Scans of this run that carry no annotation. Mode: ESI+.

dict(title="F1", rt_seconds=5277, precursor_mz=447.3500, mz=np.array([99.0722, 141.1538, 149.0993, 289.2013, 307.2944, 387.2963, 389.3168, 429.4995, 430.4187, 431.2484]), intensity=np.array([15, 72, 5, 100, 27, 8, 11, 32, 12, 39]))

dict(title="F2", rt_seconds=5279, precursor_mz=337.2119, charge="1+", mz=np.array([179.1951, 265.3312, 277.2948, 278.1927, 279.3234, 293.3534, 294.3600, 295.2102, 319.3339, 320.3629]), intensity=np.array([11, 13, 24, 9, 15, 7, 8, 18, 100, 24]))

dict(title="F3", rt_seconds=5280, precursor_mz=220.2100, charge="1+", mz=np.array([108.0911, 109.0463, 110.0810, 114.0369, 135.0645, 153.8295, 160.1890, 165.0027, 180.0133, 192.1155]), intensity=np.array([12, 7, 12, 13, 12, 7, 100, 7, 9, 66]))

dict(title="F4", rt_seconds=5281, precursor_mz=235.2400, mz=np.array([118.1539, 132.1711, 135.9851, 153.1937, 175.2245, 177.1808, 178.2311, 193.1042, 217.2068, 218.2196]), intensity=np.array([100, 9, 7, 9, 7, 3, 33, 18, 17, 7]))

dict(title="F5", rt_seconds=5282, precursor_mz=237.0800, mz=np.array([116.9680, 134.9785, 152.9890, 195.0360, 237.0829]), intensity=np.array([36, 4, 1, 100, 12]))

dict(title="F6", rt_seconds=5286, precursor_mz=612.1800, mz=np.array([149.0447, 221.0843, 239.0944, 285.0092, 299.0610, 301.0585, 355.0696, 356.0703, 357.0671, 417.0342]), intensity=np.array([16, 20, 16, 16, 16, 13, 59, 39, 100, 11]))

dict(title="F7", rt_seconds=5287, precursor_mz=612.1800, mz=np.array([355.1893, 356.2099, 357.1927, 373.2967, 527.4301, 553.5661, 579.4155, 594.0102, 594.7190, 595.5789]), intensity=np.array([64, 38, 100, 6, 12, 6, 7, 16, 17, 16]))

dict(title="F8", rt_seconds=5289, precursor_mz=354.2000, mz=np.array([103.0993, 118.1450, 119.1605, 174.0757, 175.1520, 294.3496, 296.3500, 335.2731, 337.3481]), intensity=np.array([100, 41, 1, 1, 60, 4, 2, 3, 36]))

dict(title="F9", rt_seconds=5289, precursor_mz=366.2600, mz=np.array([123.1186, 154.1200, 202.0933, 241.7289, 281.1158, 335.0785, 348.2577, 352.7901]), intensity=np.array([17, 100, 22, 18, 29, 17, 24, 17]))

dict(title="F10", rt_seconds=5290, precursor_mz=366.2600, mz=np.array([281.2312, 306.3658, 307.3807, 308.3343, 309.2334, 321.3832, 322.7730, 324.3836, 331.4130, 347.6748]), intensity=np.array([26, 100, 61, 62, 26, 24, 22, 25, 17, 24]))

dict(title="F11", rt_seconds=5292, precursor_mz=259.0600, mz=np.array([162.1789, 173.8168, 185.2108, 200.1841, 217.2547, 229.1979, 230.2805, 231.1357, 241.2358, 242.1492]), intensity=np.array([100, 12, 98, 34, 64, 55, 16, 14, 74, 24]))

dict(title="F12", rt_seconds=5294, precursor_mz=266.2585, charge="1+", mz=np.array([124.0320, 138.1223, 153.1745, 154.1907, 195.2478, 205.1784, 207.2623, 208.2668, 248.3134, 249.3006]), intensity=np.array([8, 18, 13, 64, 29, 7, 9, 59, 100, 55]))

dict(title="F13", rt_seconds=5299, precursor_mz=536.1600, mz=np.array([149.0448, 167.0553, 281.0510, 299.0615, 320.9190, 344.9760, 359.0281, 415.0359, 417.8568, 476.8699]), intensity=np.array([53, 19, 53, 100, 17, 24, 16, 37, 59, 39]))

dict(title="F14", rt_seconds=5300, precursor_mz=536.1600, mz=np.array([281.1056, 475.2502, 476.2275, 477.0318, 478.1718, 503.2425, 517.7332, 519.2138, 520.1852, 527.3491]), intensity=np.array([22, 1, 3, 5, 1, 37, 5, 100, 3, 1]))

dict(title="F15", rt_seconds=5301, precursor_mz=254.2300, mz=np.array([138.1328, 155.2027, 156.1388, 169.0688, 179.2281, 183.2179, 194.2386, 198.1866, 211.2232, 212.2105]), intensity=np.array([100, 24, 22, 7, 44, 7, 37, 9, 14, 36]))

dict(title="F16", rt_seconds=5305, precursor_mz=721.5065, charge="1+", mz=np.array([184.1895, 595.5995, 597.7057, 636.2827, 637.3239, 661.6514, 677.4749, 702.9338, 703.8149, 704.9457]), intensity=np.array([46, 27, 30, 37, 23, 54, 27, 64, 100, 43]))

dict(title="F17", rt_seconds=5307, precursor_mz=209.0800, mz=np.array([84.0897, 109.1265, 138.1469, 139.1844, 149.0691, 149.8151, 152.1867, 167.1109, 191.1460, 192.1413]), intensity=np.array([2, 3, 6, 5, 79, 12, 36, 48, 100, 8]))

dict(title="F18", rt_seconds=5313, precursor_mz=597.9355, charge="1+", mz=np.array([371.4579, 513.4186, 537.6771, 538.5214, 539.5532, 540.6004, 562.8804, 579.6741, 580.7105, 581.7139]), intensity=np.array([19, 61, 59, 39, 40, 28, 22, 71, 77, 100]))

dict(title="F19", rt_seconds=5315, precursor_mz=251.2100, mz=np.array([139.1487, 175.1710, 179.2178, 180.1246, 191.2019, 193.2162, 194.2195, 195.1521, 209.2439, 233.2934]), intensity=np.array([30, 12, 49, 23, 33, 30, 61, 12, 12, 100]))

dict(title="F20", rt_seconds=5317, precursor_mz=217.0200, mz=np.array([97.1069, 101.1281, 112.1395, 134.9756, 143.0489, 157.1863, 158.0757, 174.2206, 175.7843, 199.1808]), intensity=np.array([4, 5, 7, 5, 4, 100, 32, 4, 43, 80]))

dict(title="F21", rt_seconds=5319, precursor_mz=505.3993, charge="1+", mz=np.array([283.2373, 343.3825, 420.1845, 445.4362, 446.5368, 447.4581, 463.4868, 487.6574, 488.4757, 497.1852]), intensity=np.array([11, 10, 19, 18, 9, 27, 21, 100, 25, 35]))

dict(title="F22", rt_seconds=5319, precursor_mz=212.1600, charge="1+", mz=np.array([85.0675, 124.1531, 126.1570, 137.1829, 139.1547, 150.1846, 152.0712, 154.1806, 168.2056, 170.1539]), intensity=np.array([5, 6, 47, 7, 34, 4, 44, 100, 4, 23]))

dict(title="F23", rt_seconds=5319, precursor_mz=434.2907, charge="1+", mz=np.array([98.9842, 109.1014, 123.8968, 162.0074, 164.1957, 178.0273, 210.9499, 359.0614, 387.8781]), intensity=np.array([100, 10, 7, 9, 7, 13, 18, 6, 7]))

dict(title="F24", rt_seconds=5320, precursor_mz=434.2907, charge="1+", mz=np.array([321.1120, 322.9995, 335.4066, 349.2812, 374.3576, 376.3636, 392.3751, 399.4023, 415.6741, 417.4821]), intensity=np.array([27, 58, 31, 27, 24, 58, 19, 25, 22, 100]))

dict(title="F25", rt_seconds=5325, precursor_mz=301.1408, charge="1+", mz=np.array([117.1387, 133.0984, 174.1371, 241.2710, 245.2031, 255.2367, 258.2932, 259.3244, 266.2726, 284.3431]), intensity=np.array([28, 31, 33, 64, 38, 34, 27, 52, 35, 100]))

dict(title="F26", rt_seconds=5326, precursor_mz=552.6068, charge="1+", mz=np.array([534.7764, 535.7592]), intensity=np.array([100, 32]))

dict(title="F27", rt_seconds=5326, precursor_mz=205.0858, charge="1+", mz=np.array([107.0241, 121.1613, 145.1799, 146.1881, 147.0850, 149.1122, 149.9007, 164.0450, 187.2212, 188.2341]), intensity=np.array([6, 16, 11, 5, 14, 100, 6, 9, 32, 18]))

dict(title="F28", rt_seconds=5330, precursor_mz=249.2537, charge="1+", mz=np.array([118.1994, 132.1652, 132.7757, 189.3174, 192.3075, 193.1665, 207.3163, 231.2852, 232.4335]), intensity=np.array([32, 100, 13, 2, 3, 1, 1, 4, 1]))

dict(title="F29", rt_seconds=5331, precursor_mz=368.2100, mz=np.array([181.9309, 283.2953, 307.3582, 308.3171, 309.3762, 310.3752, 311.3566, 324.3564, 332.3628, 350.4259]), intensity=np.array([5, 8, 7, 17, 12, 14, 11, 6, 11, 100]))

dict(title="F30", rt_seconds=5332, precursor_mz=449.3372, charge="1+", mz=np.array([364.1582, 365.3457, 389.4231, 391.4008, 407.4281, 413.5071, 431.4879, 432.5265, 433.3582, 440.9630]), intensity=np.array([13, 13, 19, 35, 7, 16, 100, 16, 14, 19]))

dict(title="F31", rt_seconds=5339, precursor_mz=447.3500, mz=np.array([141.1456, 235.2804, 288.2093, 289.2371, 307.3609, 387.3686, 389.2984, 429.4758, 430.4554, 431.2559]), intensity=np.array([74, 8, 7, 100, 36, 8, 8, 29, 11, 38]))

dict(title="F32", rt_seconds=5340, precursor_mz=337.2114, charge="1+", mz=np.array([151.0645, 161.1587, 173.2220, 209.9926, 248.7499, 262.8163, 278.2178, 304.3700, 319.3435, 320.3214]), intensity=np.array([4, 4, 4, 4, 5, 7, 4, 6, 100, 32]))

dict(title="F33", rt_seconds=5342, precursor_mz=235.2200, mz=np.array([109.0221, 119.1168, 138.1775, 139.1096, 150.1824, 165.1396, 178.2323, 179.0571, 193.1240, 194.1196]), intensity=np.array([2, 3, 83, 4, 3, 6, 100, 10, 53, 2]))

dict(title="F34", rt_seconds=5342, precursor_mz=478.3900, mz=np.array([102.1276, 263.9002, 304.9041, 322.9147, 359.8427, 360.8386, 418.8554, 419.8525, 436.8586, 437.8609]), intensity=np.array([3, 4, 16, 32, 6, 30, 29, 100, 2, 4]))

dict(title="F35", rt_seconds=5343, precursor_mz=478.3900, mz=np.array([360.9088, 379.1208, 393.4189, 415.3521, 417.7648, 418.4357, 419.1829, 420.2193, 460.4511, 461.4906]), intensity=np.array([12, 14, 31, 12, 13, 27, 34, 43, 100, 72]))

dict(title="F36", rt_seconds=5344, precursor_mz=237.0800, mz=np.array([116.9680, 134.9785, 152.9890, 195.0360, 237.0830]), intensity=np.array([35, 4, 1, 100, 12]))

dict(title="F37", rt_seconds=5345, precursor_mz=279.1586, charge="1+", mz=np.array([149.0457, 149.8213, 205.1138, 205.8472]), intensity=np.array([19, 1, 100, 11]))

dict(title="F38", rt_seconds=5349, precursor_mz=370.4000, mz=np.array([132.1188, 195.1323, 268.2774, 282.2546, 285.1838, 295.2743, 313.3564, 328.3740, 329.1909, 353.3914]), intensity=np.array([15, 26, 14, 15, 36, 16, 33, 14, 66, 100]))

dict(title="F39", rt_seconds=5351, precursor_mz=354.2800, mz=np.array([103.1338, 118.1353, 175.1732, 175.9299, 270.3246, 294.3414, 295.1689, 337.3809]), intensity=np.array([100, 34, 53, 3, 1, 1, 1, 30]))

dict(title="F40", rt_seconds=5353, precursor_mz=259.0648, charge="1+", mz=np.array([162.1341, 185.1441, 198.2377, 199.2569, 200.1555, 215.2747, 217.2467, 229.1586, 230.2119, 241.2575]), intensity=np.array([100, 86, 36, 32, 33, 17, 29, 39, 19, 76]))

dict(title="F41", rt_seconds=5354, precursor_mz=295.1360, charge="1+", mz=np.array([100.1306, 179.1931, 180.2113, 209.1060, 217.1949, 236.2772, 238.2847, 239.1559, 263.3268, 277.3243]), intensity=np.array([3, 5, 32, 4, 2, 3, 100, 6, 2, 73]))

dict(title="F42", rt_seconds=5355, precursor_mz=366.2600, mz=np.array([305.6663, 306.3649, 307.2025, 309.2522, 310.3843, 322.3488, 324.2933, 331.3172, 348.3134, 349.4233]), intensity=np.array([15, 36, 13, 25, 12, 19, 19, 18, 100, 54]))

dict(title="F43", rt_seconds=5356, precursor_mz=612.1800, mz=np.array([149.0447, 221.0838, 239.0943, 285.0093, 299.0613, 301.0587, 355.0693, 356.0697, 357.0669, 417.0331]), intensity=np.array([14, 21, 14, 14, 14, 11, 66, 43, 100, 14]))

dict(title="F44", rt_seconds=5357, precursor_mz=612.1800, mz=np.array([283.2376, 355.1849, 356.1627, 357.1708, 373.2547, 527.3533, 579.1896, 593.8344, 594.6165, 595.3980]), intensity=np.array([6, 59, 36, 100, 6, 9, 13, 16, 16, 21]))

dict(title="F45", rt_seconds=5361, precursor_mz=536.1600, mz=np.array([149.0448, 281.0509, 299.0614, 320.9190, 322.9143, 344.9759, 358.8436, 415.0362, 417.8568, 476.8699]), intensity=np.array([36, 36, 73, 31, 18, 18, 25, 24, 100, 74]))

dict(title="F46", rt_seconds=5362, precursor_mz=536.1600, mz=np.array([281.1688, 281.9571, 417.9521, 476.2324, 477.0851, 478.3114, 503.2970, 517.7700, 519.2578, 519.9530]), intensity=np.array([19, 2, 2, 4, 6, 2, 29, 6, 100, 6]))

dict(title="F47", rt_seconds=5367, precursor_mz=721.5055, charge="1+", mz=np.array([104.1072, 106.9084, 112.1183, 184.0732, 185.0769, 276.2425, 476.9756, 483.0465, 595.3373, 625.0218]), intensity=np.array([3, 2, 2, 100, 8, 2, 2, 3, 4, 2]))

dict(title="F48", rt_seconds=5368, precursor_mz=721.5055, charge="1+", mz=np.array([184.1046, 595.5123, 597.6201, 636.3691, 661.1136, 661.8938, 662.9117, 663.7711, 702.8995, 703.7966]), intensity=np.array([80, 44, 41, 30, 71, 43, 36, 31, 56, 100]))

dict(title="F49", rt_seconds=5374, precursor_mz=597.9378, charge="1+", mz=np.array([501.5030, 512.2119, 513.2848, 537.6614, 538.5555, 539.6061, 552.7384, 579.6497, 580.6109, 581.5941]), intensity=np.array([14, 18, 48, 44, 20, 19, 15, 64, 100, 71]))

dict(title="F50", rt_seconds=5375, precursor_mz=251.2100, mz=np.array([124.1252, 139.1787, 154.1858, 179.2159, 180.2310, 191.1752, 193.1827, 194.2161, 233.2228, 234.2164]), intensity=np.array([14, 10, 100, 18, 9, 11, 8, 26, 31, 19]))

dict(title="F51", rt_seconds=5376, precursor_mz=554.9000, mz=np.array([314.3247, 385.3852, 469.1818, 470.4009, 494.5483, 495.4324, 496.4449, 497.3848, 536.8395, 537.8918]), intensity=np.array([9, 4, 6, 10, 5, 8, 8, 12, 75, 100]))

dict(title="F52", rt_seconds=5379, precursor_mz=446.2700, mz=np.array([342.2095, 345.4177, 361.3311, 386.8420, 388.2256, 389.0323, 404.3887, 428.3844, 429.3095, 430.3603]), intensity=np.array([11, 3, 8, 3, 19, 3, 8, 21, 28, 100]))

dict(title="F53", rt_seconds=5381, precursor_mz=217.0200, mz=np.array([111.0442, 114.0910, 155.0703, 157.0963, 157.9344, 158.0122, 158.9475, 173.0807, 175.9850, 217.0178]), intensity=np.array([1, 1, 5, 1, 3, 2, 5, 3, 1, 100]))

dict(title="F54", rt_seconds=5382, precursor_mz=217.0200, mz=np.array([105.0569, 155.1711, 156.1891, 157.1187, 158.1475, 161.1523, 173.2078, 176.1104, 199.2158, 200.1702]), intensity=np.array([14, 21, 26, 100, 45, 16, 37, 34, 75, 26]))

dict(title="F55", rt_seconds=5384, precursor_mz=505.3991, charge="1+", mz=np.array([283.1281, 420.8732, 445.2142, 446.1611, 447.2945, 463.4331, 469.6781, 487.4914, 488.5129, 497.0793]), intensity=np.array([9, 9, 17, 8, 18, 9, 9, 100, 15, 21]))

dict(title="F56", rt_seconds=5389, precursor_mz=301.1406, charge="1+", mz=np.array([165.1927, 170.9182, 177.1900, 179.0475, 203.0854, 206.1370, 221.9550, 243.2060, 244.3013, 283.3190]), intensity=np.array([18, 9, 8, 14, 19, 7, 10, 13, 50, 100]))

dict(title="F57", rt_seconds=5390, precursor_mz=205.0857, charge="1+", mz=np.array([95.9375, 109.9837, 136.9502, 147.9776, 149.0930, 150.1520, 163.1623, 164.1120, 182.1052, 187.2399]), intensity=np.array([4, 4, 5, 26, 100, 7, 92, 26, 6, 27]))

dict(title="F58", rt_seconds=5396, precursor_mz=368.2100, mz=np.array([111.1502, 132.1691, 283.2705, 284.1513, 308.3809, 309.2737, 310.1462, 350.4240, 351.3973]), intensity=np.array([1, 100, 1, 1, 4, 2, 2, 15, 5]))

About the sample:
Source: Homo sapiens
Acquired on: LTQ Orbitrap Velos
Study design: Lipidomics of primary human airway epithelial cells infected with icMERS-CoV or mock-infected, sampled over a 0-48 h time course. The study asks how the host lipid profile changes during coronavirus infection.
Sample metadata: treatment: mock infection; time: 24 h; material: primary human airway epithelial cells; method: lipidomics LC-MS/MS positive mode, HSS T3 column, LTQ Orbitrap Velos
Title: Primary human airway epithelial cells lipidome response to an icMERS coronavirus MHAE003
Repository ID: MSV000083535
